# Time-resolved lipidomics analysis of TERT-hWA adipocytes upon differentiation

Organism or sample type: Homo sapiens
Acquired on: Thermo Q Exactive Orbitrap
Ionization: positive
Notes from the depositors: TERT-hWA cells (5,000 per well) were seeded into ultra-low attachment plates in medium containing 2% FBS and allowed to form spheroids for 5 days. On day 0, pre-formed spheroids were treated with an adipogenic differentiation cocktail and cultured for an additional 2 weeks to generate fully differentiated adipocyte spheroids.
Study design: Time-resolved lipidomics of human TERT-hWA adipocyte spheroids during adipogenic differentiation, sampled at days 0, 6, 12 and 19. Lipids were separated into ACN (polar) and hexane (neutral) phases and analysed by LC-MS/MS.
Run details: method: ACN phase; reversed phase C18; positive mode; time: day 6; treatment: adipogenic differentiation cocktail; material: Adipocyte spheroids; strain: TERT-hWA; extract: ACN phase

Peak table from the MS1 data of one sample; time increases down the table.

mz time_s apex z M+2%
310.2224 44 8.0e5 - -
308.2068 44 5.1e5 - -
352.8977 46 1.4e7 - -
342.8689 46 1.3e7 - -
410.8565 46 1.1e7 - -
420.8854 46 9.7e6 - -
284.9104 46 9.3e6 - -
400.8277 46 8.7e6 - -
402.8247 46 8.3e6 - -
294.9391 46 8.3e6 - -
344.8659 46 8.3e6 - -
362.9265 46 8.3e6 1 -
332.8400 46 7.9e6 - -
334.8370 46 7.9e6 - -
274.8815 46 7.6e6 - -
261.1311 46 7.4e6 1 -
412.8535 46 7.0e6 - -
478.8442 46 6.6e6 - -
470.8124 46 5.4e6 - -
468.8154 46 5.1e6 - -
276.8786 46 5.0e6 - -
430.9143 46 5.0e6 - -
354.8945 46 4.5e6 - -
488.8730 46 4.2e6 - -
480.8412 46 3.9e6 - -
305.1573 46 3.7e6 - -
536.8029 46 3.6e6 - -
538.7998 46 3.4e6 - -
546.8318 46 3.2e6 - -
422.8823 46 2.9e6 - -
286.9073 46 2.9e6 - -
556.8605 46 2.5e6 - -
404.8216 46 2.4e6 - -
548.8285 46 2.4e6 - -
604.7901 46 2.3e6 - -
498.9019 46 1.9e6 - -
614.8190 46 1.7e6 - -
349.1834 46 1.6e6 - -
490.8698 46 1.4e6 - -
616.8162 46 1.2e6 - -
